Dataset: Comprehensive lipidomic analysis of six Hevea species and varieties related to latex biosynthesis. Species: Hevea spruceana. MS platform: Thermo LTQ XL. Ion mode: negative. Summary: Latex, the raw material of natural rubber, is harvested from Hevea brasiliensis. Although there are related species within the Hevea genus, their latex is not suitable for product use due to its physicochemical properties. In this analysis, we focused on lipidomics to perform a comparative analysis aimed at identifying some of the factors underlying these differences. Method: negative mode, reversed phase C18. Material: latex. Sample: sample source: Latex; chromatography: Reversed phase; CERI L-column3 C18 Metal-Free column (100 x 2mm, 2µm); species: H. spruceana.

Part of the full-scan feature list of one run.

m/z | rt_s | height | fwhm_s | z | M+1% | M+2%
544.0 | 140 | 2.9e3 | 9 | - | - | -
502.1 | 141 | 2.9e3 | 11 | - | - | -
425.1 | 145 | 5.2e3 | 15 | - | - | -
501.1 | 149 | 1.1e4 | 18 | 1 | 37 | -
250.2 | 151 | 2.6e3 | 13 | - | - | -
249.1 | 159 | 1.4e4 | 10 | - | - | -
1262.7 | 159 | 2.4e3 | 25 | - | - | -
880.4 | 162 | 2.0e3 | 13 | - | - | -
1163.1 | 162 | 2.2e3 | 14 | - | - | -
1146.0 | 163 | 2.8e3 | 168 | - | - | -
249.1 | 168 | 1.3e4 | 10 | - | - | -
519.1 | 172 | 2.5e3 | 7 | - | - | -
529.2 | 173 | 5.9e3 | 12 | - | - | -
538.1 | 175 | 4.1e3 | 9 | - | - | -
250.2 | 176 | 2.2e3 | 9 | - | - | -
249.1 | 181 | 1.2e4 | 12 | - | - | -
233.2 | 190 | 7.8e3 | 28 | - | - | -
1262.7 | 192 | 2.5e3 | 22 | - | - | -
1190.6 | 193 | 1.9e3 | 10 | - | - | -
249.1 | 196 | 1.5e4 | 57 | - | - | -
880.4 | 206 | 2.2e3 | 22 | - | - | -
1262.7 | 211 | 2.6e3 | 13 | - | - | -
1146.0 | 214 | 2.8e3 | 74 | - | - | -
210.9 | 214 | 2.4e3 | 18 | - | - | -
880.4 | 216 | 1.8e3 | 4 | - | - | -
880.4 | 227 | 2.2e3 | 9 | - | - | -
502.1 | 229 | 2.2e3 | 4 | - | - | -
210.9 | 229 | 1.9e3 | 6 | - | - | -
1190.6 | 231 | 1.9e3 | 5 | - | - | -
543.1 | 234 | 9.0e3 | 72 | - | - | -
1262.7 | 236 | 2.7e3 | 10 | - | - | -
1122.3 | 242 | 3.2e3 | 391 | - | - | -
210.9 | 243 | 3.6e3 | 9 | - | - | -
249.1 | 245 | 1.1e4 | 3 | 1 | 20 | -
1106.1 | 245 | 3.1e3 | 92 | - | - | -
1190.6 | 245 | 2.4e3 | 16 | - | - | -
425.1 | 246 | 3.4e3 | 16 | - | - | -
880.4 | 250 | 2.1e3 | 24 | - | - | -
210.9 | 250 | 1.8e3 | 5 | - | - | -
543.1 | 259 | 7.1e3 | 7 | - | - | -
641.1 | 261 | 1.2e4 | 182 | - | - | -
502.1 | 261 | 3.5e3 | 13 | - | - | -
387.0 | 261 | 1.8e3 | 7 | - | - | -
544.1 | 265 | 2.8e3 | 32 | - | - | -
249.1 | 268 | 1.3e4 | 47 | 1 | 21 | -
210.9 | 268 | 3.3e3 | 11 | - | - | -
643.1 | 270 | 1.8e3 | 6 | - | - | -
425.1 | 272 | 3.4e3 | 7 | - | - | -
233.2 | 274 | 7.0e3 | 15 | - | - | -
1163.1 | 274 | 2.2e3 | 13 | - | - | -
250.2 | 275 | 1.7e3 | 6 | - | - | -
1190.6 | 278 | 2.4e3 | 14 | - | - | -
233.2 | 284 | 5.9e3 | 14 | - | - | -
502.1 | 286 | 2.6e3 | 16 | - | - | -
211.0 | 286 | 1.7e3 | 4 | - | - | -
250.2 | 288 | 2.9e3 | 27 | - | - | -
425.1 | 293 | 3.2e3 | 18 | - | - | -
387.0 | 293 | 2.7e3 | 4 | - | - | -
249.1 | 296 | 1.2e4 | 5 | - | - | -
233.2 | 305 | 8.2e3 | 42 | - | - | -
642.1 | 305 | 4.3e3 | 45 | - | - | -
1262.7 | 305 | 2.7e3 | 14 | - | - | -
425.1 | 307 | 3.3e3 | 28 | - | - | -
249.1 | 308 | 1.4e4 | 15 | - | - | -
1190.6 | 310 | 1.9e3 | 12 | - | - | -
1262.6 | 315 | 2.0e3 | 7 | - | - | -
250.2 | 316 | 2.3e3 | 6 | - | - | -
502.1 | 319 | 3.8e3 | 44 | - | - | -
1190.6 | 321 | 2.1e3 | 16 | - | - | -
543.1 | 322 | 7.6e3 | 42 | - | - | -
1262.6 | 324 | 2.2e3 | 14 | - | - | -
1129.3 | 330 | 7.3e3 | 21 | - | - | -
880.4 | 335 | 1.8e3 | 10 | - | - | -
1106.1 | 337 | 3.0e3 | 40 | - | - | -
210.9 | 347 | 3.3e3 | 14 | - | - | -
233.2 | 347 | 6.7e3 | 58 | - | - | -
249.1 | 351 | 1.5e4 | 62 | - | - | -
1129.3 | 352 | 7.1e3 | 17 | - | - | -
425.1 | 352 | 3.2e3 | 27 | - | - | -
642.1 | 355 | 4.5e3 | 31 | - | - | -
250.1 | 357 | 2.8e3 | 51 | - | - | -
544.1 | 361 | 2.1e3 | 6 | - | - | -
593.1 | 366 | 3.0e3 | 7 | - | - | -
210.9 | 370 | 2.8e3 | 8 | - | - | -
311.2 | 374 | 2.8e3 | 11 | - | - | -
501.1 | 376 | 1.0e4 | 90 | - | - | -
593.2 | 376 | 2.4e3 | 13 | - | - | -
543.1 | 376 | 7.5e3 | 71 | - | - | -
1262.7 | 381 | 1.9e3 | 14 | - | - | -
880.4 | 386 | 1.9e3 | 14 | - | - | -
238.9 | 386 | 1.5e3 | 21 | - | - | -
641.1 | 389 | 1.1e4 | 162 | - | - | -
425.1 | 390 | 4.7e3 | 50 | - | - | -
1129.3 | 394 | 7.6e3 | 114 | - | - | -
501.1 | 397 | 1.3e4 | 19 | - | - | -
1262.7 | 401 | 2.6e3 | 12 | - | - | -
1163.0 | 401 | 2.5e3 | 13 | - | - | -
250.1 | 403 | 2.5e3 | 11 | - | - | -
1146.0 | 405 | 3.3e3 | 137 | - | - | -
233.2 | 406 | 8.1e3 | 40 | - | - | -
1262.7 | 411 | 2.3e3 | 7 | - | - | -
502.1 | 411 | 5.3e3 | 22 | - | - | -
250.1 | 415 | 2.0e3 | 11 | - | - | -
543.1 | 421 | 7.2e3 | 9 | - | - | -
210.9 | 432 | 1.9e3 | 14 | - | - | -
250.2 | 435 | 2.8e3 | 14 | - | - | -
501.1 | 440 | 1.5e4 | 268 | - | - | -
637.2 | 441 | 2.5e3 | 22 | - | - | -
267.6 | 441 | 1.4e3 | 7 | - | - | -
503.1 | 442 | 2.4e3 | 7 | - | - | -
543.1 | 451 | 8.0e3 | 30 | - | - | -
1262.7 | 455 | 2.5e3 | 30 | - | - | -
485.3 | 455 | 2.1e3 | 17 | - | - | -
581.2 | 456 | 2.5e3 | 13 | - | - | -
543.0 | 458 | 5.7e3 | 4 | - | - | -
517.1 | 459 | 3.3e3 | 42 | - | - | -
325.2 | 462 | 3.5e3 | 32 | - | - | -
250.2 | 462 | 2.8e3 | 16 | - | - | -
485.3 | 465 | 2.7e3 | 21 | - | - | -
543.1 | 471 | 6.5e3 | 16 | - | - | -
425.1 | 471 | 4.9e3 | 80 | - | - | -
1129.3 | 473 | 7.4e3 | 143 | - | - | -
502.1 | 476 | 6.4e3 | 149 | - | - | -
642.1 | 477 | 4.8e3 | 65 | - | - | -
200.5 | 477 | 1.4e3 | 10 | - | - | -
233.1 | 479 | 6.8e3 | 7 | - | - | -
249.1 | 483 | 1.6e4 | 120 | - | - | -
1146.0 | 485 | 2.5e3 | 59 | - | - | -
543.1 | 488 | 6.8e3 | 35 | - | - | -
581.2 | 488 | 2.4e3 | 7 | - | - | -
211.0 | 489 | 2.1e3 | 7 | - | - | -
1262.7 | 492 | 2.4e3 | 15 | - | - | -
593.2 | 494 | 9.7e3 | 32 | - | - | -
517.1 | 497 | 3.7e3 | 34 | - | - | -
210.9 | 497 | 2.5e3 | 30 | - | - | -
250.1 | 505 | 1.9e3 | 18 | - | - | -
637.1 | 509 | 6.1e3 | 31 | - | - | -
543.1 | 513 | 6.7e3 | 28 | - | - | -
594.2 | 516 | 6.2e3 | 186 | - | - | -
485.3 | 516 | 5.9e3 | 46 | - | - | -
250.2 | 516 | 2.4e3 | 24 | - | - | -
1122.3 | 518 | 3.1e3 | 77 | - | - | -
267.0 | 520 | 1.9e3 | 24 | - | - | -
573.4 | 526 | 2.6e4 | 13 | 1 | 30 | -
513.4 | 526 | 3.6e3 | 8 | - | - | -
544.1 | 533 | 2.1e3 | 22 | - | - | -
325.2 | 538 | 2.4e3 | 22 | - | - | -
387.0 | 538 | 2.3e3 | 35 | - | - | -
593.2 | 540 | 1.4e4 | 183 | - | - | -
503.1 | 540 | 5.6e3 | 92 | - | - | -
249.1 | 543 | 1.6e4 | 137 | - | - | -
485.3 | 543 | 6.8e3 | 12 | - | - | -
233.2 | 543 | 6.5e3 | 60 | - | - | -
543.1 | 545 | 6.7e3 | 46 | - | - | -
1262.7 | 545 | 2.2e3 | 76 | - | - | -
1146.0 | 548 | 2.8e3 | 107 | - | - | -
573.4 | 551 | 2.1e5 | 16 | 1 | 29 | 5
641.4 | 551 | 2.3e4 | 16 | 1 | 28 | -
513.4 | 551 | 2.0e4 | 16 | - | - | -
590.4 | 551 | 1.6e4 | 13 | - | - | -
572.4 | 551 | 1.2e4 | 13 | - | - | -
625.4 | 551 | 1.1e4 | 16 | - | - | -
563.4 | 551 | 9.6e3 | 13 | - | - | -
202.3 | 565 | 1.3e3 | 26 | - | - | -
485.3 | 580 | 9.7e3 | 40 | 1 | 40 | -
517.1 | 580 | 2.5e3 | 41 | - | - | -
485.3 | 591 | 9.6e3 | 10 | 1 | 40 | -
638.2 | 591 | 5.6e3 | 102 | - | - | -
1106.1 | 595 | 3.2e3 | 299 | - | - | -
295.0 | 595 | 2.4e3 | 16 | - | - | -
1122.3 | 600 | 2.7e3 | 53 | - | - | -
637.1 | 603 | 1.1e4 | 127 | - | - | -
729.2 | 604 | 2.7e3 | 28 | - | - | -
758.2 | 604 | 2.0e3 | 15 | - | - | -
485.3 | 608 | 9.0e3 | 11 | - | - | -
1129.3 | 608 | 7.2e3 | 46 | - | - | -
503.1 | 613 | 3.7e3 | 69 | - | - | -
544.1 | 614 | 2.1e3 | 14 | - | - | -
517.1 | 617 | 2.5e3 | 31 | - | - | -
485.3 | 617 | 7.8e3 | 29 | - | - | -
250.1 | 617 | 3.2e3 | 25 | - | - | -
1122.2 | 634 | 2.7e3 | 23 | - | - | -
1190.6 | 638 | 1.8e3 | 18 | - | - | -
757.2 | 640 | 4.2e3 | 74 | - | - | -
425.1 | 644 | 5.7e3 | 121 | - | - | -
233.1 | 644 | 5.3e3 | 17 | - | - | -
295.1 | 644 | 1.6e3 | 8 | - | - | -
577.2 | 646 | 4.1e3 | 72 | - | - | -
638.2 | 649 | 3.9e3 | 38 | - | - | -
249.1 | 655 | 1.5e4 | 26 | 1 | 19 | -
233.2 | 655 | 6.3e3 | 23 | - | - | -
517.1 | 658 | 3.3e3 | 21 | - | - | -
655.4 | 661 | 3.4e3 | 8 | - | - | -
485.3 | 664 | 5.1e3 | 9 | - | - | -
517.1 | 666 | 2.6e3 | 23 | - | - | -
729.2 | 672 | 3.1e3 | 45 | - | - | -
250.2 | 672 | 2.5e3 | 17 | - | - | -
233.1 | 677 | 5.1e3 | 17 | - | - | -
642.1 | 677 | 3.3e3 | 65 | - | - | -
543.1 | 680 | 6.7e3 | 369 | - | - | -
729.2 | 680 | 3.2e3 | 7 | - | - | -
249.1 | 685 | 1.4e4 | 24 | 1 | 21 | -
233.1 | 689 | 5.1e3 | 12 | - | - | -
642.1 | 689 | 3.7e3 | 44 | - | - | -
503.1 | 690 | 3.0e3 | 7 | - | - | -
729.2 | 692 | 3.1e3 | 31 | - | - | -
207.7 | 692 | 1.3e3 | 20 | - | - | -
1129.3 | 693 | 7.7e3 | 126 | - | - | -
485.3 | 699 | 6.0e3 | 33 | - | - | -
1262.7 | 699 | 2.1e3 | 21 | - | - | -
594.2 | 703 | 4.4e3 | 47 | - | - | -
577.2 | 703 | 2.6e3 | 31 | - | - | -
249.1 | 704 | 1.5e4 | 48 | - | - | -
541.2 | 712 | 3.6e3 | 15 | - | - | -
775.4 | 714 | 4.2e3 | 6 | - | - | -
491.2 | 714 | 3.1e3 | 14 | - | - | -
465.2 | 714 | 2.3e3 | 8 | - | - | -
1044.9 | 718 | 3.7e3 | 16 | - | - | -
1146.0 | 718 | 2.9e3 | 49 | - | - | -
502.1 | 724 | 4.3e3 | 80 | - | - | -
204.1 | 724 | 1.4e3 | 9 | - | - | -
638.1 | 726 | 2.5e3 | 30 | - | - | -
485.3 | 731 | 4.2e3 | 19 | - | - | -
642.1 | 731 | 2.4e3 | 14 | - | - | -
770.5 | 732 | 3.5e3 | 14 | - | - | -
477.3 | 732 | 2.4e3 | 36 | - | - | -
233.2 | 734 | 7.6e3 | 29 | - | - | -
730.4 | 740 | 6.4e3 | 13 | - | - | -
461.4 | 740 | 2.8e3 | 29 | - | - | -
1146.0 | 753 | 2.6e3 | 16 | - | - | -
1163.1 | 754 | 2.1e3 | 8 | - | - | -
637.1 | 756 | 6.0e3 | 53 | - | - | -
642.1 | 756 | 4.4e3 | 90 | - | - | -
685.2 | 756 | 3.8e3 | 151 | - | - | -
729.2 | 760 | 3.7e3 | 57 | - | - | -
250.2 | 760 | 2.3e3 | 58 | - | - | -
517.1 | 762 | 3.2e3 | 24 | - | - | -
485.3 | 770 | 4.8e3 | 36 | - | - | -
1144.9 | 770 | 2.6e3 | 4 | - | - | -
880.4 | 773 | 1.9e3 | 15 | - | - | -
655.4 | 774 | 2.3e3 | 10 | - | - | -
544.1 | 774 | 2.0e3 | 5 | - | - | -
249.1 | 775 | 1.4e4 | 42 | - | - | -
233.2 | 775 | 6.9e3 | 26 | - | - | -
638.2 | 775 | 2.0e3 | 13 | - | - | -
502.1 | 780 | 4.2e3 | 33 | - | - | -
211.0 | 780 | 2.9e3 | 16 | - | - | -
485.3 | 785 | 5.0e3 | 15 | - | - | -
641.1 | 786 | 9.0e3 | 63 | - | - | -
250.2 | 786 | 3.5e3 | 32 | - | - | -
503.1 | 791 | 2.1e3 | 13 | - | - | -
1262.7 | 792 | 2.0e3 | 41 | - | - | -
669.5 | 795 | 8.8e3 | 18 | 1 | 36 | -
637.2 | 795 | 3.7e3 | 26 | - | - | -
729.2 | 798 | 2.7e3 | 14 | - | - | -
790.2 | 798 | 2.2e3 | 25 | - | - | -
485.3 | 800 | 3.6e3 | 24 | - | - | -
714.2 | 806 | 1.2e4 | 217 | - | - | -
477.2 | 806 | 3.1e3 | 27 | - | - | -
517.1 | 807 | 2.6e3 | 45 | - | - | -
641.1 | 809 | 9.3e3 | 462 | - | - | -
425.1 | 813 | 3.9e3 | 152 | - | - | -
660.4 | 815 | 7.7e3 | 12 | 1 | 45 | -
715.2 | 817 | 4.6e3 | 55 | - | - | -
1122.3 | 819 | 3.1e3 | 166 | - | - | -
234.5 | 819 | 1.3e3 | 12 | - | - | -
461.4 | 820 | 4.6e3 | 13 | - | - | -
485.3 | 822 | 3.9e3 | 18 | - | - | -
729.2 | 822 | 2.8e3 | 20 | - | - | -
501.1 | 824 | 1.2e4 | 188 | 1 | 52 | 22
880.4 | 828 | 2.0e3 | 15 | - | - | -
713.2 | 830 | 2.5e4 | 131 | - | - | -
653.5 | 830 | 3.7e3 | 9 | - | - | -
619.4 | 839 | 3.4e3 | 5 | - | - | -
637.1 | 841 | 4.0e3 | 37 | - | - | -
485.3 | 841 | 3.2e3 | 6 | - | - | -
443.2 | 842 | 8.1e3 | 13 | - | - | -
477.2 | 842 | 3.4e3 | 56 | - | - | -
517.1 | 842 | 3.2e3 | 41 | - | - | -
593.2 | 843 | 8.8e3 | 135 | - | - | -
660.4 | 845 | 1.0e4 | 10 | - | - | -
233.2 | 845 | 7.7e3 | 82 | - | - | -
250.1 | 845 | 3.8e3 | 14 | - | - | -
677.4 | 845 | 3.3e3 | 10 | - | - | -
1129.3 | 854 | 7.8e3 | 85 | - | - | -
503.1 | 854 | 2.5e3 | 22 | - | - | -
880.4 | 854 | 1.9e3 | 19 | - | - | -
249.1 | 855 | 1.8e4 | 155 | - | - | -
637.1 | 856 | 5.0e3 | 74 | - | - | -
1122.3 | 857 | 3.8e3 | 225 | - | - | -
805.2 | 857 | 2.0e3 | 16 | - | - | -
485.3 | 858 | 4.9e3 | 22 | - | - | -
729.2 | 861 | 3.2e3 | 21 | - | - | -
642.1 | 861 | 3.4e3 | 75 | - | - | -
679.4 | 865 | 1.5e4 | 12 | 1 | 39 | -
697.5 | 865 | 5.6e3 | 14 | - | - | -
662.5 | 869 | 4.6e4 | 14 | 1 | 39 | -
652.4 | 869 | 1.2e4 | 16 | 1 | 32 | -
609.4 | 869 | 4.4e3 | 15 | - | - | -
1262.7 | 869 | 2.2e3 | 26 | - | - | -
619.4 | 873 | 8.9e3 | 16 | - | - | -
881.2 | 882 | 2.8e3 | 11 | - | - | -
517.1 | 884 | 2.8e3 | 22 | - | - | -
638.2 | 884 | 2.0e3 | 15 | - | - | -
961.6 | 891 | 1.8e4 | 14 | 1 | 78 | -
915.6 | 891 | 1.1e4 | 14 | - | - | -
613.4 | 891 | 1.1e4 | 18 | - | - | -
951.6 | 891 | 8.4e3 | 12 | - | - | -
621.4 | 895 | 6.5e4 | 16 | 1 | 42 | 7
611.4 | 895 | 3.4e4 | 16 | 1 | 42 | -
485.3 | 895 | 5.3e3 | 60 | - | - | -
713.2 | 902 | 2.4e4 | 69 | - | - | -
1129.3 | 902 | 7.1e3 | 53 | - | - | -
790.2 | 911 | 4.9e3 | 29 | - | - | -
1262.7 | 911 | 2.5e3 | 21 | - | - | -
735.1 | 911 | 2.0e3 | 15 | - | - | -
881.2 | 912 | 2.3e3 | 11 | - | - | -
1106.1 | 913 | 3.3e3 | 1188 | - | - | -
789.2 | 914 | 6.4e3 | 62 | - | - | -
501.1 | 917 | 1.3e4 | 381 | 1 | 34 | -
233.2 | 919 | 7.2e3 | 50 | - | - | -
593.2 | 921 | 9.8e3 | 163 | - | - | -
713.2 | 924 | 2.3e4 | 37 | - | - | -
738.5 | 924 | 9.1e3 | 16 | 1 | 54 | -
355.3 | 926 | 7.3e3 | 14 | - | - | -
789.5 | 928 | 3.8e3 | 18 | - | - | -
685.2 | 928 | 3.4e3 | 50 | - | - | -
517.1 | 928 | 2.6e3 | 30 | - | - | -
881.2 | 933 | 2.7e3 | 20 | - | - | -
805.2 | 935 | 3.4e3 | 67 | - | - | -
461.3 | 935 | 2.6e3 | 12 | - | - | -
425.1 | 937 | 3.8e3 | 49 | - | - | -
637.1 | 942 | 4.7e3 | 55 | - | - | -
642.1 | 942 | 3.5e3 | 24 | - | - | -
1163.1 | 945 | 1.9e3 | 8 | - | - | -
1146.0 | 946 | 2.8e3 | 83 | - | - | -
713.2 | 950 | 2.0e4 | 65 | - | - | -
729.1 | 950 | 1.9e3 | 10 | - | - | -
1262.7 | 951 | 2.1e3 | 12 | - | - | -
715.2 | 953 | 2.6e3 | 17 | - | - | -
485.3 | 954 | 3.1e3 | 18 | - | - | -
250.1 | 959 | 2.6e3 | 18 | - | - | -
233.2 | 962 | 6.9e3 | 125 | - | - | -
742.5 | 964 | 2.7e3 | 7 | - | - | -
249.1 | 971 | 1.6e4 | 112 | - | - | -
369.3 | 972 | 8.6e3 | 12 | - | - | -
740.5 | 975 | 8.7e3 | 19 | 1 | 45 | -
894.6 | 975 | 5.1e3 | 15 | - | - | -
791.5 | 982 | 2.0e4 | 26 | 1 | 61 | 17
712.5 | 982 | 1.7e4 | 18 | 1 | 49 | -
748.5 | 982 | 1.2e4 | 19 | 1 | 55 | -
715.2 | 982 | 3.2e3 | 19 | - | - | -
758.5 | 986 | 2.5e4 | 19 | 1 | 47 | -
775.5 | 986 | 1.0e4 | 19 | 1 | 47 | -
1135.7 | 986 | 5.5e3 | 12 | - | - | -
826.5 | 986 | 4.3e3 | 18 | - | - | -
859.5 | 986 | 3.7e3 | 25 | - | - | -
250.2 | 986 | 2.6e3 | 28 | - | - | -
1119.7 | 994 | 6.0e3 | 10 | 1 | 78 | -
685.2 | 997 | 2.8e3 | 52 | - | - | -
1262.7 | 997 | 2.0e3 | 13 | - | - | -
833.5 | 1000 | 1.9e4 | 13 | 1 | 41 | -
880.4 | 1000 | 2.5e3 | 28 | - | - | -
801.5 | 1003 | 4.5e3 | 12 | - | - | -
738.6 | 1006 | 3.3e3 | 9 | - | - | -
784.6 | 1007 | 5.8e3 | 13 | - | - | -
695.5 | 1010 | 8.3e3 | 26 | 1 | 41 | -
383.4 | 1018 | 3.1e4 | 16 | 1 | 28 | -
585.3 | 1026 | 1.9e4 | 18 | 1 | 45 | -
793.5 | 1033 | 2.3e4 | 16 | 1 | 44 | -
767.5 | 1033 | 1.1e4 | 25 | 1 | 45 | -
1254.8 | 1038 | 1.5e4 | 15 | 1 | 79 | -
961.6 | 1038 | 1.1e4 | 13 | 1 | 68 | -
916.6 | 1038 | 6.6e3 | 12 | - | - | -
517.1 | 1038 | 2.6e3 | 95 | - | - | -
1227.7 | 1042 | 9.8e3 | 12 | 1 | 75 | -
1191.8 | 1042 | 6.9e3 | 22 | 1 | 56 | -
642.1 | 1052 | 3.2e3 | 87 | - | - | -
835.5 | 1054 | 6.4e3 | 10 | - | - | -
987.6 | 1054 | 5.8e3 | 11 | 1 | 44 | -
671.5 | 1057 | 3.5e3 | 19 | - | - | -
397.4 | 1063 | 9.1e3 | 16 | - | - | -
786.6 | 1067 | 7.9e4 | 23 | 1 | 45 | 12
740.6 | 1067 | 4.1e4 | 18 | 1 | 48 | 13
776.5 | 1067 | 4.0e4 | 23 | 1 | 47 | -
803.6 | 1067 | 3.5e4 | 23 | 1 | 57 | -
854.6 | 1067 | 1.7e4 | 21 | 1 | 41 | -
233.2 | 1067 | 8.4e3 | 155 | - | - | -
838.5 | 1067 | 6.0e3 | 16 | - | - | -
697.5 | 1071 | 1.3e4 | 24 | 1 | 35 | -
249.1 | 1076 | 1.4e4 | 39 | 1 | 20 | -
861.5 | 1080 | 1.0e4 | 15 | - | - | -
1262.6 | 1086 | 2.3e3 | 19 | - | - | -
252.9 | 1086 | 1.7e3 | 15 | - | - | -
806.2 | 1089 | 2.6e3 | 11 | - | - | -
756.6 | 1089 | 2.3e3 | 8 | - | - | -
770.5 | 1095 | 2.6e3 | 27 | - | - | -
795.6 | 1109 | 1.4e4 | 26 | 1 | 56 | -
1173.8 | 1109 | 1.3e4 | 14 | 1 | 66 | -
800.6 | 1109 | 3.9e3 | 14 | - | - | -
